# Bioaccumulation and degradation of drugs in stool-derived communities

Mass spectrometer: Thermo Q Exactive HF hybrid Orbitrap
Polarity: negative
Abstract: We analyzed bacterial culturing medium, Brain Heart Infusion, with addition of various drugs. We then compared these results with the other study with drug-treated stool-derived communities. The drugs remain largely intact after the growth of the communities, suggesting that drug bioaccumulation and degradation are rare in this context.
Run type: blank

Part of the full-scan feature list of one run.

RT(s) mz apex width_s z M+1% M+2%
157 188.9975 3.3e4 27 - - -
157 188.9327 1.3e5 5 - - -
157 408.8237 6.5e4 4 - - -
157 474.8342 5.0e4 4 - - -
157 102.9328 4.1e4 11 - - -
157 148.9384 3.6e4 4 - - -
157 403.8784 3.5e4 12 - - -
157 145.9302 2.8e4 5 - - -
157 271.0214 2.7e4 5 - - -
157 356.8242 2.7e4 4 - - -
157 209.9187 2.7e4 4 - - -
157 257.0056 2.5e4 2 - - -
157 268.8772 2.3e4 3 - - -
158 335.8912 1.0e5 5 - - -
158 386.8414 7.9e4 4 - - -
158 213.9106 4.1e4 12 - - -
158 241.9134 3.8e4 4 - - -
158 340.8360 3.4e4 4 - - -
158 108.9348 3.1e4 5 - - -
158 343.8937 2.8e4 4 - - -
158 157.0693 2.6e4 9 - - -
158 146.9224 1.7e5 13 - - -
158 240.9107 8.8e4 3 - - -
158 388.8419 6.0e4 3 - - -
158 336.8588 5.3e4 4 - - -
158 338.8592 5.1e4 4 - - -
158 404.8462 3.4e4 3 - - -
158 290.8539 3.3e4 3 - - -
158 410.8624 2.8e4 1 - - -
158 417.8546 2.5e4 4 - - -
158 558.7660 2.4e4 3 - - -
158 332.8463 2.4e4 4 - - -
158 147.9383 2.1e4 5 - - -
158 140.9853 8.6e4 3 - - -
158 385.8737 4.4e4 4 - - -
158 275.9059 3.7e4 4 - - -
158 147.9413 2.2e4 3 - - -
159 197.9090 4.8e4 8 - - -
159 306.9773 1.0e5 3 - - -
159 308.9727 3.7e4 2 - - -
159 315.0275 2.8e4 4 - - -
159 115.0028 2.7e4 10 - - -
159 333.0182 2.4e4 11 - - -
159 202.9970 7.2e4 4 - - -
159 489.0137 5.6e4 2 - - -
159 192.9839 4.6e4 3 - - -
159 217.0127 4.4e4 2 - - -
159 399.9572 3.0e4 2 - - -
159 264.9150 2.7e4 2 - - -
159 84.0082 2.5e4 8 - - -
159 255.8805 2.3e4 5 - - -
159 335.0343 2.2e4 2 - - -
160 304.9771 2.7e5 2 - - -
160 353.0385 2.6e5 2 - - -
160 233.9298 2.1e5 2 - - -
160 372.9645 2.0e5 2 - - -
160 147.0292 1.6e5 2 - - -
160 190.9837 1.5e5 2 - - -
160 188.9411 1.5e5 2 - - -
160 287.0465 1.4e5 2 - - -
160 269.9698 1.4e5 2 - - -
160 226.9604 1.3e5 2 - - -
160 421.0261 1.2e5 2 - - -
160 440.9522 9.5e4 3 - - -
160 186.9334 9.4e4 2 - - -
160 351.0381 8.5e4 2 - - -
160 185.9469 8.3e4 2 - - -
160 282.0430 8.1e4 2 - - -
160 234.9939 7.4e4 2 - - -
160 146.9935 7.2e4 2 - - -
160 355.0336 7.2e4 2 - - -
160 133.0135 7.0e4 2 - - -
160 285.9642 6.6e4 2 - - -
160 94.9797 5.2e4 12 - - -
160 508.9393 5.1e4 2 - - -
160 240.8707 4.7e4 8 - - -
160 382.9200 3.8e4 3 - - -
160 189.9399 3.8e4 2 - - -
160 235.9816 3.5e4 2 - - -
160 171.9464 3.3e4 9 - - -
160 122.9747 3.1e4 7 - - -
160 194.9997 3.0e4 2 - - -
160 287.0327 3.0e4 4 - - -
160 165.0187 2.8e4 4 - - -
160 283.0212 2.6e4 3 - - -
160 205.0089 2.4e4 5 - - -
160 174.9294 2.2e4 3 - - -
160 154.9467 2.2e4 6 - - -
160 92.0245 2.2e4 13 - - -
160 179.0556 2.1e5 3 - - -
160 248.9219 9.3e4 2 - - -
160 157.9306 8.0e4 3 - - -
160 283.0506 7.7e4 2 - - -
160 159.0460 7.5e4 2 - - -
160 192.9993 7.2e4 2 - - -
160 100.9521 6.9e4 3 - - -
160 286.9510 6.8e4 6 - - -
160 202.9285 5.2e4 11 - - -
160 135.0292 5.2e4 2 - - -
160 208.9343 5.1e4 4 - - -
160 210.9689 5.0e4 3 - - -
160 208.9732 4.7e4 2 - - -
160 238.9128 4.7e4 5 - - -
160 142.9434 4.6e4 2 - - -
160 143.9513 4.4e4 3 - - -
160 128.0080 4.4e4 12 - - -
160 255.0263 4.3e4 4 - - -
160 390.8703 4.2e4 3 - - -
160 253.9798 4.0e4 2 - - -
160 234.8720 3.7e4 4 - - -
160 226.9947 3.5e4 4 - - -
160 103.0028 3.5e4 6 - - -
160 203.9364 3.4e4 3 - - -
160 159.0068 3.3e4 17 - - -
160 173.0814 2.7e4 3 - - -
160 186.0767 2.6e4 8 - - -
160 317.0067 2.6e4 4 - - -
160 221.0240 2.5e4 3 - - -
160 146.9978 2.5e4 11 - - -
160 300.9319 2.4e4 9 - - -
160 384.9216 2.4e4 3 - - -
160 332.9220 2.4e4 3 - - -
160 200.8508 2.2e4 6 - - -
160 103.9194 2.2e4 4 - - -
161 240.9852 6.4e4 3 - - -
161 159.9385 6.2e4 13 - - -
161 115.9439 5.4e4 4 - - -
161 180.0661 5.1e4 34 - - -
161 194.9882 3.7e4 9 - - -
161 339.0089 3.4e4 2 - - -
161 237.8711 3.3e4 14 - - -
161 265.9507 3.3e4 7 - - -
161 152.9962 3.0e4 5 - - -
161 112.0396 3.0e4 11 - - -
161 400.8568 3.0e4 7 - - -
161 158.9779 2.7e4 10 - - -
161 238.8699 2.7e4 11 - - -
161 195.9133 2.6e4 5 - - -
161 171.0067 2.5e4 2 - - -
161 190.0505 2.4e4 10 - - -
161 130.0839 2.4e4 5 - - -
161 140.9853 1.4e5 6 - - -
161 128.9961 4.8e4 8 - - -
161 289.0118 3.3e4 6 - - -
161 271.8966 2.7e4 5 - - -
161 127.0393 2.3e4 7 - - -
161 215.0095 2.2e4 7 - - -
162 163.0143 2.4e4 16 - - -
162 393.8318 2.2e4 6 - - -
162 112.9893 7.3e4 8 - - -
162 144.8910 3.4e4 13 - - -
162 174.8635 2.9e4 5 - - -
162 264.9345 2.8e4 7 - - -
162 176.8837 2.3e4 5 - - -
162 186.0379 4.7e4 2 - - -
162 340.8359 3.4e4 6 - - -
162 291.8961 3.0e4 6 - - -
162 218.8532 2.9e4 5 - - -
162 153.8679 2.8e4 9 - - -
162 156.9748 2.7e4 12 - - -
162 328.9039 1.1e5 6 - - -
162 396.8914 5.9e4 6 - - -
162 472.8340 4.7e4 5 - - -
162 136.8623 3.7e4 12 - - -
162 316.9091 3.6e4 14 - - -
162 312.8362 3.5e4 5 - - -
162 207.9309 3.5e4 13 - - -
162 164.0346 2.9e4 20 - - -
162 119.0243 2.7e4 5 - - -
162 197.8894 2.6e4 5 - - -
162 342.8359 2.3e4 3 - - -
162 355.0208 2.2e4 4 - - -
162 202.9058 2.2e4 5 - - -
163 89.0235 2.7e5 4 - - -
163 113.0065 2.4e5 9 - - -
163 170.9905 2.0e5 2 - - -
163 142.9810 4.4e4 5 - - -
163 241.9134 3.5e4 6 - - -
163 327.9065 3.0e4 5 - - -
163 235.9084 2.9e4 11 - - -
163 318.8735 2.9e4 5 - - -
163 321.0182 2.8e4 6 - - -
163 386.8608 2.5e4 3 - - -
163 286.8412 2.5e4 5 - - -
163 411.8811 2.3e4 4 - - -
163 170.9437 8.3e4 15 - - -
163 136.9090 6.7e4 11 - - -
163 330.8992 4.8e4 5 - - -
163 126.8802 3.4e4 8 - - -
163 190.8793 2.8e4 13 - - -
163 86.9855 2.4e4 11 - - -
163 124.9542 2.3e4 8 - - -
163 453.8598 2.1e4 4 - - -
163 228.9052 2.1e4 4 - - -
164 262.9118 5.8e4 6 - - -
164 417.8547 4.2e4 5 - - -
164 172.9408 3.4e4 11 - - -
164 162.9818 3.2e4 18 - - -
164 192.9284 2.3e5 7 - - -
164 260.9162 1.3e5 6 - - -
